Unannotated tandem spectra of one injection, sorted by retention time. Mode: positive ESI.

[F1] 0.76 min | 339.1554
BEGIN PEAKS
mz=132.0795, rel=6
mz=133.0727, rel=5
mz=149.1087, rel=7
mz=160.0752, rel=100
mz=161.0774, rel=12
mz=163.0854, rel=5
mz=176.0873, rel=6
mz=189.1056, rel=6
mz=191.0813, rel=7
mz=193.0958, rel=9
mz=219.0744, rel=10
mz=295.1680, rel=6
mz=322.1308, rel=8
mz=339.1545, rel=16
END PEAKS

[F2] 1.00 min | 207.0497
BEGIN PEAKS
mz=97.0742, rel=53
mz=108.0858, rel=58
mz=121.0751, rel=50
mz=122.0598, rel=56
mz=145.0729, rel=73
mz=146.0804, rel=46
mz=147.0923, rel=89
mz=149.1065, rel=94
mz=150.1125, rel=51
mz=161.1079, rel=54
mz=163.0887, rel=48
mz=163.1233, rel=100
mz=189.1036, rel=97
mz=191.1203, rel=51
END PEAKS

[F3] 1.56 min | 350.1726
BEGIN PEAKS
mz=133.0773, rel=21
mz=148.0986, rel=15
mz=161.0703, rel=15
mz=218.1240, rel=20
mz=219.0832, rel=17
mz=219.1115, rel=34
mz=226.1308, rel=22
mz=246.1252, rel=18
mz=247.1197, rel=16
mz=264.1349, rel=20
mz=265.1301, rel=14
mz=332.1724, rel=15
mz=348.1702, rel=18
mz=350.1704, rel=100
END PEAKS

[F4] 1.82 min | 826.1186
BEGIN PEAKS
mz=188.0704, rel=36
mz=189.0759, rel=5
mz=205.0968, rel=20
mz=622.0289, rel=100
mz=623.0294, rel=15
END PEAKS

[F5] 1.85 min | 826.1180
BEGIN PEAKS
mz=146.0587, rel=3
mz=188.0697, rel=39
mz=189.0732, rel=4
mz=205.0966, rel=19
mz=206.1020, rel=3
mz=622.0276, rel=100
mz=623.0322, rel=16
END PEAKS

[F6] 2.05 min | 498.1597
BEGIN PEAKS
mz=89.1088, rel=12
mz=139.0378, rel=77
mz=151.0387, rel=12
mz=163.0384, rel=75
mz=164.0422, rel=10
mz=167.0333, rel=11
mz=169.0488, rel=10
mz=180.0659, rel=12
mz=198.0747, rel=26
mz=234.1122, rel=33
mz=251.1378, rel=100
mz=252.1416, rel=9
mz=318.0984, rel=27
mz=336.1089, rel=20
END PEAKS

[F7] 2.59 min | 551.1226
BEGIN PEAKS
mz=89.0399, rel=10
mz=135.0432, rel=14
mz=145.0266, rel=25
mz=163.0387, rel=100
mz=164.0423, rel=16
mz=218.9970, rel=8
mz=237.0084, rel=13
mz=255.0179, rel=9
mz=305.0313, rel=11
mz=349.0201, rel=8
mz=375.0433, rel=15
mz=393.0418, rel=12
mz=411.0580, rel=24
mz=429.0714, rel=28
END PEAKS

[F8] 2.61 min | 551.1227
BEGIN PEAKS
mz=135.0430, rel=7
mz=145.0280, rel=22
mz=163.0387, rel=100
mz=164.0438, rel=9
mz=237.0104, rel=9
mz=238.0147, rel=8
mz=255.0181, rel=7
mz=333.0211, rel=8
mz=375.0275, rel=7
mz=393.0483, rel=18
mz=394.0584, rel=7
mz=411.0573, rel=18
mz=429.0655, rel=20
mz=430.0702, rel=15
END PEAKS

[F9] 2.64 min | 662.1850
BEGIN PEAKS
mz=116.0353, rel=16
mz=144.0115, rel=15
mz=154.0966, rel=13
mz=162.0223, rel=47
mz=163.0379, rel=67
mz=164.0454, rel=23
mz=179.0481, rel=100
mz=181.0442, rel=16
mz=185.0741, rel=15
mz=194.1110, rel=13
mz=233.0596, rel=49
mz=290.0845, rel=18
mz=308.0891, rel=97
mz=336.1460, rel=13
END PEAKS

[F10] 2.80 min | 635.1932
BEGIN PEAKS
mz=182.0892, rel=14
mz=202.1262, rel=14
mz=222.0754, rel=15
mz=277.0502, rel=15
mz=281.1114, rel=15
mz=293.0145, rel=15
mz=299.1203, rel=16
mz=334.1504, rel=16
mz=337.0762, rel=100
mz=338.0802, rel=27
mz=355.0836, rel=50
mz=359.0678, rel=17
mz=495.1615, rel=17
mz=635.1934, rel=26
END PEAKS

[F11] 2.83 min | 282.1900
BEGIN PEAKS
mz=133.0775, rel=31
mz=137.1111, rel=14
mz=145.0769, rel=14
mz=149.1054, rel=24
mz=151.0880, rel=22
mz=160.0759, rel=17
mz=161.1057, rel=28
mz=175.1234, rel=18
mz=178.0980, rel=15
mz=187.1227, rel=45
mz=205.1320, rel=63
mz=223.1432, rel=100
mz=266.1811, rel=21
mz=282.1931, rel=39
END PEAKS

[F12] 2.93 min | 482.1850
BEGIN PEAKS
mz=85.0266, rel=20
mz=97.0276, rel=15
mz=111.0427, rel=13
mz=139.0398, rel=46
mz=140.0415, rel=15
mz=171.0650, rel=100
mz=171.1010, rel=12
mz=179.1017, rel=11
mz=180.0850, rel=13
mz=183.0617, rel=13
mz=249.0798, rel=19
mz=266.1051, rel=12
mz=319.0670, rel=12
mz=323.1610, rel=12
END PEAKS

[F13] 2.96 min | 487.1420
BEGIN PEAKS
mz=124.1088, rel=7
mz=134.0559, rel=7
mz=163.0435, rel=7
mz=171.0356, rel=8
mz=179.0294, rel=7
mz=188.1352, rel=7
mz=192.0381, rel=28
mz=193.0435, rel=8
mz=294.1360, rel=10
mz=317.0824, rel=23
mz=355.0943, rel=8
mz=429.2525, rel=7
mz=456.1218, rel=7
mz=487.1415, rel=100
END PEAKS

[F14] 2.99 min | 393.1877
BEGIN PEAKS
mz=132.0810, rel=32
mz=146.0585, rel=29
mz=148.0760, rel=53
mz=175.0860, rel=27
mz=191.0817, rel=64
mz=215.1185, rel=27
mz=219.0768, rel=26
mz=245.1290, rel=23
mz=285.1298, rel=25
mz=288.1353, rel=52
mz=289.1193, rel=61
mz=331.1395, rel=55
mz=359.1320, rel=32
mz=393.1870, rel=100
END PEAKS

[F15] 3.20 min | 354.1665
BEGIN PEAKS
mz=135.0409, rel=28
mz=135.0892, rel=29
mz=147.0873, rel=28
mz=161.1072, rel=29
mz=163.0380, rel=37
mz=171.0939, rel=34
mz=189.1020, rel=100
mz=195.0282, rel=81
mz=207.1121, rel=78
mz=225.1209, rel=46
mz=230.1048, rel=27
mz=293.1171, rel=32
mz=352.1880, rel=28
mz=354.1683, rel=32
END PEAKS

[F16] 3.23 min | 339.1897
BEGIN PEAKS
mz=161.0702, rel=22
mz=191.0861, rel=12
mz=209.1011, rel=12
mz=215.0816, rel=13
mz=217.0965, rel=18
mz=235.1053, rel=30
mz=237.0854, rel=14
mz=249.1563, rel=13
mz=253.1189, rel=17
mz=261.1311, rel=16
mz=263.1023, rel=13
mz=281.1103, rel=22
mz=337.1752, rel=20
mz=339.1905, rel=100
END PEAKS

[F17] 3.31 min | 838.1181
BEGIN PEAKS
mz=144.0795, rel=19
mz=145.0833, rel=4
mz=217.0967, rel=31
mz=218.0987, rel=4
mz=622.0283, rel=100
mz=623.0306, rel=15
mz=624.0358, rel=3
END PEAKS

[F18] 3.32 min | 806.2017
BEGIN PEAKS
mz=144.0813, rel=53
mz=145.0816, rel=11
mz=217.0982, rel=100
mz=218.0985, rel=14
mz=236.1101, rel=9
mz=278.1618, rel=9
mz=341.0558, rel=8
mz=344.0264, rel=8
mz=398.1854, rel=8
mz=410.0467, rel=28
mz=411.0512, rel=16
mz=428.0575, rel=10
mz=461.1848, rel=8
mz=678.2170, rel=9
END PEAKS

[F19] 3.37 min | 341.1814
BEGIN PEAKS
mz=124.0750, rel=21
mz=152.0714, rel=69
mz=162.0916, rel=37
mz=180.1034, rel=45
mz=192.1046, rel=21
mz=220.0972, rel=28
mz=222.1293, rel=26
mz=238.1074, rel=100
mz=239.1032, rel=27
mz=239.1473, rel=28
mz=281.1535, rel=22
mz=282.1352, rel=30
mz=297.1575, rel=31
mz=339.1563, rel=22
END PEAKS

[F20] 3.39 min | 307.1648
BEGIN PEAKS
mz=89.0382, rel=6
mz=117.0331, rel=11
mz=128.1053, rel=15
mz=135.0421, rel=31
mz=145.0278, rel=25
mz=146.0824, rel=6
mz=163.0381, rel=100
mz=164.0426, rel=13
mz=175.0846, rel=12
mz=203.1175, rel=5
mz=217.1380, rel=7
mz=219.0641, rel=19
mz=220.1134, rel=5
mz=235.1048, rel=6
END PEAKS

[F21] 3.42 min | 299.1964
BEGIN PEAKS
mz=111.0572, rel=20
mz=121.0288, rel=12
mz=148.1008, rel=11
mz=151.1209, rel=11
mz=158.0811, rel=13
mz=165.1034, rel=11
mz=177.1380, rel=26
mz=195.1475, rel=90
mz=211.1091, rel=14
mz=213.1611, rel=28
mz=223.1441, rel=14
mz=263.1734, rel=12
mz=281.1832, rel=26
mz=299.1956, rel=100
END PEAKS

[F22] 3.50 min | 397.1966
BEGIN PEAKS
mz=87.0450, rel=9
mz=119.0504, rel=21
mz=126.0590, rel=10
mz=130.0499, rel=11
mz=147.0429, rel=100
mz=148.0450, rel=17
mz=150.0891, rel=9
mz=167.1147, rel=19
mz=192.1022, rel=9
mz=310.1833, rel=11
mz=313.1517, rel=31
mz=314.1522, rel=13
mz=395.1788, rel=13
mz=395.2073, rel=12
END PEAKS

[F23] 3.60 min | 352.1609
BEGIN PEAKS
mz=114.1023, rel=64
mz=148.0748, rel=44
mz=150.0532, rel=36
mz=162.0565, rel=34
mz=164.0945, rel=31
mz=178.0496, rel=39
mz=188.0759, rel=39
mz=234.0864, rel=60
mz=268.1446, rel=32
mz=275.1019, rel=100
mz=289.1182, rel=32
mz=318.1082, rel=77
mz=336.1177, rel=55
mz=350.1699, rel=49
END PEAKS

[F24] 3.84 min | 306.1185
BEGIN PEAKS
mz=129.0189, rel=38
mz=135.0878, rel=24
mz=138.0186, rel=100
mz=150.0186, rel=51
mz=156.0287, rel=40
mz=168.0296, rel=63
mz=174.0399, rel=20
mz=178.0856, rel=29
mz=195.1095, rel=34
mz=196.0943, rel=38
mz=206.0795, rel=82
mz=224.0900, rel=49
mz=242.1044, rel=23
mz=304.1667, rel=24
END PEAKS

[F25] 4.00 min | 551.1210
BEGIN PEAKS
mz=117.0312, rel=9
mz=135.0452, rel=11
mz=145.0285, rel=9
mz=163.0384, rel=100
mz=164.0421, rel=13
mz=229.0962, rel=11
mz=231.0170, rel=14
mz=255.0128, rel=9
mz=261.1234, rel=31
mz=387.1521, rel=38
mz=388.1627, rel=10
mz=411.0583, rel=15
mz=429.0664, rel=14
mz=549.2169, rel=12
END PEAKS

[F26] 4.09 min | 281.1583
BEGIN PEAKS
mz=124.0748, rel=61
mz=127.0399, rel=65
mz=130.0959, rel=43
mz=135.0900, rel=46
mz=136.0749, rel=100
mz=163.1218, rel=45
mz=176.1088, rel=62
mz=181.0790, rel=49
mz=189.1343, rel=59
mz=190.1315, rel=56
mz=194.1123, rel=71
mz=211.1031, rel=44
mz=263.1399, rel=51
mz=279.1620, rel=51
END PEAKS

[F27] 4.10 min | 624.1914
BEGIN PEAKS
mz=145.0293, rel=5
mz=177.0545, rel=18
mz=331.9515, rel=3
mz=393.9692, rel=5
mz=415.9704, rel=3
mz=455.9857, rel=3
mz=475.9936, rel=4
mz=477.9896, rel=7
mz=540.0052, rel=16
mz=558.0170, rel=4
mz=622.0280, rel=100
END PEAKS

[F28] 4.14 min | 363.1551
BEGIN PEAKS
mz=114.1013, rel=25
mz=163.1201, rel=24
mz=191.0814, rel=31
mz=202.1077, rel=25
mz=219.1138, rel=28
mz=231.1110, rel=59
mz=236.1488, rel=26
mz=237.0963, rel=23
mz=241.0944, rel=28
mz=245.1312, rel=26
mz=259.1143, rel=53
mz=277.1180, rel=67
mz=345.1471, rel=25
mz=363.1536, rel=100
END PEAKS

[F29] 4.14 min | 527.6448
BEGIN PEAKS
mz=122.0251, rel=8
mz=147.0451, rel=20
mz=165.0173, rel=9
mz=167.0325, rel=30
mz=207.0291, rel=9
mz=218.0805, rel=8
mz=220.0961, rel=8
mz=239.1276, rel=7
mz=288.0624, rel=11
mz=289.1423, rel=7
mz=317.0652, rel=100
mz=318.0710, rel=21
mz=429.1896, rel=7
mz=479.1185, rel=8
END PEAKS

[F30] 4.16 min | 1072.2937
BEGIN PEAKS
mz=147.0437, rel=61
mz=167.0335, rel=100
mz=168.0363, rel=10
mz=209.0433, rel=10
mz=214.0533, rel=8
mz=258.0422, rel=21
mz=275.0900, rel=8
mz=293.1012, rel=61
mz=294.1045, rel=10
mz=317.0651, rel=14
mz=329.0855, rel=12
mz=335.0758, rel=20
mz=420.0944, rel=12
mz=459.1263, rel=29
END PEAKS

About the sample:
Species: Solanum tuberosum
Acquired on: maXis Impact
Preparation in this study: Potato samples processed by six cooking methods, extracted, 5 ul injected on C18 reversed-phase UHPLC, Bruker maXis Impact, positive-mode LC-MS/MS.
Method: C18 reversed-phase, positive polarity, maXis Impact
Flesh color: Purple
Treatment: Fries
Material: potato tuber
Strain: Purple Majesty
Project: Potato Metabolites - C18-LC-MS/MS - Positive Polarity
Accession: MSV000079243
